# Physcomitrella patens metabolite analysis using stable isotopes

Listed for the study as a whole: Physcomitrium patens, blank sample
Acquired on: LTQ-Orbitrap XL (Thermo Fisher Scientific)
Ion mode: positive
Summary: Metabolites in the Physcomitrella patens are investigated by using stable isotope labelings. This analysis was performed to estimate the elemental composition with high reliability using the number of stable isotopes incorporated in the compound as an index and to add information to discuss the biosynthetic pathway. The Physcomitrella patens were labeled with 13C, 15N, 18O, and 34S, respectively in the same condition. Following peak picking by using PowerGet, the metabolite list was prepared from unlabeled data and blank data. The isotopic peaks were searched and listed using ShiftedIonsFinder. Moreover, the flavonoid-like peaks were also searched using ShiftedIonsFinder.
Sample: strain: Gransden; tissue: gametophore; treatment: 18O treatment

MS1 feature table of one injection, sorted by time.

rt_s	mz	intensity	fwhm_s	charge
983	384.150	1.5e5	12	1
983	521.246	5.7e4	10	1
983	474.173	5.0e4	13	1
983	493.214	4.8e4	10	-
983	119.070	2.1e4	10	-
983	498.169	1.9e4	10	-
983	514.214	1.6e4	10	-
986	512.180	6.1e4	10	1
986	392.119	2.2e4	10	-
988	171.149	1.5e5	80	-
988	158.961	1.3e5	47	1
988	110.020	6.0e4	51	-
988	212.141	3.4e4	13	2
988	415.117	2.1e4	10	-
988	375.122	2.1e4	15	-
988	112.018	2.0e4	18	-
988	423.276	1.9e4	10	-
991	396.177	4.8e4	10	-
991	111.020	4.4e4	41	-
991	388.117	3.1e4	10	-
991	288.192	2.8e4	10	-
991	341.087	2.5e4	13	-
991	390.122	1.9e4	8	-
991	347.131	1.8e4	18	-
994	325.149	1.4e5	13	1
994	378.128	1.0e5	13	-
994	117.091	5.2e4	10	-
994	378.139	3.5e4	10	-
994	210.551	2.0e4	10	-
994	786.164	2.0e4	15	1
996	468.171	1.0e5	10	1
996	298.097	8.9e4	12	1
996	436.342	4.9e4	49	-
996	954.367	3.5e4	10	1
996	477.687	2.9e4	10	-
996	270.155	1.8e4	13	-
996	263.684	1.7e4	17	-
996	274.176	1.7e4	10	-
999	171.149	1.4e5	31	-
999	146.118	6.9e4	10	-
999	243.686	5.5e4	10	2
999	335.127	5.0e4	12	-
999	414.161	3.9e4	19	1
999	379.123	2.6e4	14	-
1001	197.128	5.3e4	11	2
1001	222.652	2.7e4	11	2
1001	166.593	2.1e4	9	-
1001	196.629	1.9e4	7	-
1001	750.266	1.7e4	9	-
1003	627.261	3.9e4	9	-
1003	331.102	3.3e4	11	-
1003	421.043	2.8e4	11	-
1003	412.181	2.8e4	11	1
1003	389.105	2.5e4	11	1
1003	757.369	2.3e4	9	-
1003	420.035	2.2e4	11	-
1003	332.179	2.0e4	11	-
1003	223.660	2.0e4	11	-
1005	448.194	3.7e4	11	-
1005	445.127	2.2e4	9	-
1008	214.655	9.3e4	12	2
1008	428.302	5.0e4	11	1
1010	391.087	4.2e4	7	1
1012	408.114	1.4e5	9	1
1012	373.077	2.2e4	11	-
1012	355.066	1.9e4	9	-
1013	247.165	4.6e4	9	-
1015	498.790	6.8e4	9	2
1015	739.412	6.1e4	9	1
1016	187.656	1.3e5	9	1
1016	370.210	9.5e4	7	2
1016	187.657	9.5e4	8	1
1016	373.311	9.3e4	9	1
1016	373.314	7.9e4	9	1
1016	231.050	7.3e4	9	-
1016	373.276	6.8e4	11	1
1016	120.081	5.9e4	9	-
1016	374.307	5.3e4	11	-
1016	373.254	5.2e4	7	-
1016	187.645	5.1e4	8	-
1016	373.338	4.6e4	8	-
1016	187.638	4.0e4	6	-
1016	216.150	3.1e4	8	-
1016	249.060	2.9e4	13	-
1016	209.662	2.4e4	11	-
1016	188.623	2.0e4	11	-
1016	188.615	2.0e4	11	-
1016	188.107	1.8e4	11	-
1016	187.670	1.7e4	8	-
1016	188.642	1.6e4	15	-
1016	519.296	1.6e4	6	-
1016	382.290	1.6e4	7	-
1016	578.706	1.6e4	8	-
1018	187.164	1.2e5	9	2
1018	681.407	1.0e5	6	1
1018	188.152	8.5e4	11	2
1018	187.139	8.3e4	8	2
1018	187.162	6.6e4	11	2
1018	315.226	5.6e4	13	-
1018	418.080	5.5e4	9	-
1018	300.207	5.1e4	9	-
1018	341.207	5.1e4	6	2
1018	187.125	5.0e4	8	2
1018	187.128	4.6e4	13	3
1018	291.107	4.4e4	9	-
1018	187.178	4.4e4	8	2
1018	187.175	4.3e4	9	2
1018	420.085	4.0e4	8	-
1018	314.214	3.6e4	9	-
1018	188.630	2.4e4	11	-
1018	287.231	2.3e4	11	-
1018	197.715	2.3e4	13	-
1018	187.449	2.1e4	11	-
1018	188.634	2.1e4	11	-
1018	422.089	2.0e4	9	-
1018	188.626	2.0e4	13	-
1018	188.637	2.0e4	14	-
1018	188.639	1.8e4	14	-
1018	188.619	1.7e4	13	-
1018	186.855	1.6e4	11	-
1018	273.097	1.6e4	6	-
1019	373.273	5.6e4	11	1
1019	373.330	5.2e4	11	1
1019	187.129	4.8e4	13	-
1019	187.180	3.4e4	6	2
1019	293.191	2.8e4	13	2
1019	187.121	2.7e4	9	2
1019	187.112	2.4e4	10	-
1019	373.230	2.3e4	8	-
1019	373.219	2.1e4	8	-
1019	373.224	1.8e4	13	-
1019	578.452	1.6e4	13	-
1021	339.312	1.0e5	10	1
1021	373.249	2.7e4	13	-
1021	506.187	2.6e4	11	-
1022	428.302	4.5e4	9	-
1022	317.171	2.9e4	7	-
1022	486.255	1.7e4	7	-
1024	359.281	1.2e5	11	1
1024	302.207	4.0e4	9	-
1024	318.155	3.0e4	7	-
1026	333.202	4.0e4	11	-
1026	347.111	3.0e4	7	-
1026	181.050	2.7e4	7	-
1026	290.189	1.8e4	12	-
1028	343.102	9.0e4	9	1
1028	345.107	6.1e4	9	-
1028	309.181	2.5e4	7	-
1028	485.198	2.0e4	7	-
1028	585.196	1.7e4	7	-
1030	187.144	1.2e5	12	2
1030	314.213	6.4e4	9	-
1030	187.141	5.9e4	14	2
1030	187.657	4.8e4	14	-
1030	187.647	4.5e4	10	-
1030	187.127	4.3e4	10	2
1030	187.661	3.7e4	10	-
1030	209.662	3.5e4	9	-
1030	187.174	3.4e4	10	-
1030	187.176	3.3e4	14	-
1030	187.110	2.9e4	7	-
1030	409.273	1.9e4	12	-
1030	332.687	1.8e4	9	-
1030	382.290	1.8e4	12	2
1032	286.228	9.7e4	12	1
1032	188.152	7.6e4	7	-
1032	294.101	7.0e4	10	1
1032	187.656	6.8e4	14	-
1032	120.081	6.6e4	10	-
1032	373.312	5.0e4	9	-
1032	174.091	4.2e4	10	-
1032	373.269	4.0e4	10	-
1032	373.320	3.6e4	10	1
1032	373.342	2.4e4	10	-
1032	373.265	2.2e4	12	-
1032	373.244	2.1e4	10	-
1032	373.235	1.9e4	14	-
1032	373.348	1.8e4	10	-
1032	187.449	1.8e4	10	-
1032	373.240	1.7e4	16	-
1032	487.289	1.6e4	12	-
1033	187.158	1.4e5	10	2
1033	373.288	1.3e5	14	-
1033	187.161	9.0e4	12	2
1033	187.135	4.1e4	12	2
1033	411.186	3.1e4	14	1
1033	187.659	3.0e4	10	-
1035	176.013	2.0e4	107	-
1035	315.219	1.9e4	12	-
1035	132.102	1.7e4	12	-
1036	261.150	1.8e4	7	-
1036	206.094	1.6e4	9	-
1038	158.961	9.2e4	43	-
1038	135.101	8.5e4	7	-
1038	199.649	6.2e4	5	2
1038	205.101	3.4e4	11	-
1038	321.184	3.4e4	9	-
1038	209.092	1.9e4	11	-
1040	163.039	1.4e5	5	1
1040	152.128	6.4e4	8	-
1040	575.151	5.2e4	8	1
1040	171.065	3.6e4	10	-
1040	579.159	2.6e4	8	1
1040	205.103	2.1e4	7	-
1040	295.129	1.7e4	8	-
1042	180.159	1.5e5	6	-
1042	165.043	1.3e5	10	1
1042	171.149	1.2e5	26	-
1042	371.061	8.3e4	10	1
1042	214.655	7.6e4	10	2
1042	167.047	5.4e4	10	-
1042	368.155	4.3e4	10	-
1042	373.065	3.6e4	12	1
1042	215.657	2.6e4	10	-
1042	377.074	2.2e4	10	-
1042	353.050	2.2e4	10	1
1042	231.170	1.9e4	10	-
1044	283.175	1.4e5	10	1
1044	392.096	1.4e5	12	1
1044	117.091	1.0e5	6	1
1044	394.100	8.9e4	10	1
1044	398.291	7.6e4	10	1
1044	328.233	6.3e4	10	1
1044	396.104	5.2e4	10	1
1044	375.069	3.9e4	10	1
1044	760.145	2.7e4	10	1
1044	764.154	2.2e4	10	1
1044	398.166	2.0e4	10	-
1044	758.141	1.9e4	8	1
1044	394.022	1.8e4	12	-
1044	381.139	1.6e4	10	-
1046	519.230	7.8e4	9	1
1046	157.084	5.0e4	11	-
1046	222.652	4.6e4	11	2
1046	422.311	2.1e4	13	1
1046	115.527	1.8e4	11	-
1048	178.134	8.2e4	11	-
1048	166.144	2.7e4	13	-
1048	181.163	1.8e4	15	-
1048	234.019	1.8e4	11	-
1050	135.104	6.6e4	11	-
1050	277.158	1.7e4	9	-
1053	201.147	4.2e4	9	2
1053	304.285	3.0e4	16	1
1053	458.129	1.8e4	23	1
1053	371.641	1.7e4	14	2
1055	475.156	2.7e4	26	1
1055	396.150	2.2e4	17	1
1058	171.149	1.4e5	47	-
1058	548.161	2.3e4	10	-
1058	356.218	1.6e4	10	-
1058	550.165	1.6e4	10	-
1060	419.118	7.0e4	10	1
1063	436.145	1.2e5	13	1
1063	648.272	3.6e4	10	1
1063	416.373	1.7e4	41	-
1063	314.181	1.7e4	10	-
1065	436.342	5.9e4	37	1
1065	167.013	2.8e4	20	-
1070	261.181	1.3e5	13	1
1070	167.047	9.5e4	13	-
1070	305.089	9.1e4	10	1
1070	390.140	7.8e4	13	1
1070	265.112	5.5e4	10	-
1070	600.215	5.2e4	10	1
1070	318.107	2.8e4	13	1
1070	320.111	1.8e4	13	-
1073	294.861	2.8e4	13	3
1075	462.161	1.0e5	10	1
1075	294.101	6.6e4	10	-
1075	412.146	3.9e4	17	2
1075	147.044	3.1e4	10	-
1075	466.169	2.5e4	10	-
1075	214.655	2.3e4	23	1
1075	392.218	1.9e4	20	1
1078	457.112	6.3e4	12	-
1078	388.088	4.2e4	12	-
1078	390.092	1.8e4	12	-
1078	520.196	1.7e4	15	1
1080	450.124	3.6e4	10	-
1080	452.128	2.1e4	10	-
1080	392.096	1.7e4	12	-
1083	513.124	1.1e5	12	1
1083	204.144	7.9e4	10	2
1083	552.169	6.4e4	12	1
1083	407.281	5.1e4	10	1
1083	355.169	4.0e4	10	-
1083	292.192	3.2e4	20	2
1083	517.132	3.0e4	12	-
1083	398.166	3.0e4	25	1
1083	531.134	2.9e4	12	1
1083	292.443	2.5e4	17	-
1083	395.097	2.2e4	10	-
1083	495.113	1.9e4	10	-
1085	389.096	1.4e5	10	1
1085	406.123	9.5e4	10	1
1085	351.071	6.9e4	10	1
1085	231.050	5.7e4	10	-
1085	249.061	5.6e4	10	-
1085	300.199	4.3e4	12	2
1085	369.082	4.0e4	10	1
1085	367.160	3.8e4	10	1
1085	349.149	3.3e4	10	-
1085	369.164	3.2e4	10	-
1085	384.186	2.6e4	10	-
1085	351.153	2.3e4	10	-
1085	386.191	2.2e4	10	-
1085	599.390	2.0e4	12	1
1087	305.089	1.4e5	12	1
1087	427.157	1.2e5	10	1
1087	316.103	4.4e4	10	-
1087	360.129	3.7e4	10	-
1087	618.180	3.5e4	10	-
1087	464.140	3.5e4	10	1
1087	318.107	3.3e4	10	-
1087	616.176	3.1e4	10	-
1087	397.993	2.7e4	12	1
1087	399.997	2.5e4	12	-
1087	620.184	2.5e4	10	-
1087	369.040	2.5e4	12	-
1087	281.066	2.3e4	12	-
1087	371.044	2.1e4	12	-
1087	356.218	2.1e4	12	-
1087	320.111	2.0e4	10	-
1087	614.172	1.9e4	7	-
1087	181.049	1.9e4	12	-
1087	283.070	1.7e4	12	-
1087	402.002	1.7e4	12	-
1087	231.990	1.6e4	12	-
1090	251.096	1.7e4	10	-
1092	452.213	1.7e4	10	-
1095	273.217	5.0e4	11	-
1095	327.201	4.9e4	11	-
1097	294.861	1.2e5	11	3
1097	441.788	4.2e4	9	2
1097	245.186	3.3e4	11	-
1097	882.569	1.6e4	11	1
1099	337.092	1.1e5	10	1
1099	319.081	7.9e4	10	1
1099	357.107	7.4e4	10	1
1099	411.186	5.7e4	13	1
1099	467.051	4.0e4	10	-
1099	206.651	3.5e4	8	2
1099	413.190	3.1e4	13	1
1099	764.250	2.5e4	8	-
1099	233.081	2.5e4	10	-
1099	418.171	2.5e4	12	1
1099	301.071	2.4e4	10	-
1099	468.059	2.3e4	10	-
1099	226.547	2.0e4	10	-
1099	738.280	1.8e4	17	1
1099	420.150	1.6e4	10	-
1101	784.413	9.6e4	8	1
1101	208.655	8.9e4	10	2
1101	392.710	5.3e4	8	1
1101	762.245	4.2e4	10	-
1101	130.065	3.3e4	10	-
1101	224.176	2.4e4	8	-
1101	222.652	2.2e4	10	2
1101	395.095	2.0e4	12	1
1103	416.302	5.0e4	10	1
1103	206.661	4.1e4	12	2
1103	283.155	2.8e4	10	-
1103	353.234	2.3e4	12	-
1103	369.118	2.2e4	10	-
1105	404.155	1.3e5	8	1
1105	387.129	5.5e4	10	1
1105	274.129	1.8e4	10	-
1107	273.144	2.1e4	10	-
1109	158.961	1.2e5	74	-
1109	423.143	2.1e4	9	-
1112	165.055	4.3e4	9	-
1112	205.649	2.3e4	11	-
1112	309.097	2.2e4	9	-
1112	327.107	1.6e4	9	-
1114	428.176	2.5e4	9	-
1114	534.212	1.6e4	18	-
1116	578.227	1.8e4	11	1
1118	378.649	1.3e5	11	2
1118	130.159	1.1e5	8	-
1118	294.101	2.2e4	11	-
1120	418.134	1.2e5	11	1
1120	401.108	1.0e5	11	1
1120	383.097	2.9e4	11	-
1120	492.186	2.3e4	13	2
1120	553.214	1.7e4	11	1
1122	424.171	6.7e4	9	1
1122	259.202	5.3e4	9	-
1122	599.390	5.2e4	13	1
1122	738.280	2.6e4	14	1
1122	310.092	2.6e4	11	-
1125	386.647	1.4e5	21	2
1125	373.296	9.2e4	12	1
1125	187.653	3.7e4	9	-
1125	377.641	1.6e4	21	2
1127	186.956	1.5e5	12	-
1127	508.312	6.4e4	10	1
1130	411.150	6.4e4	10	1
1130	119.107	6.0e4	103	-
1130	376.223	3.3e4	10	1
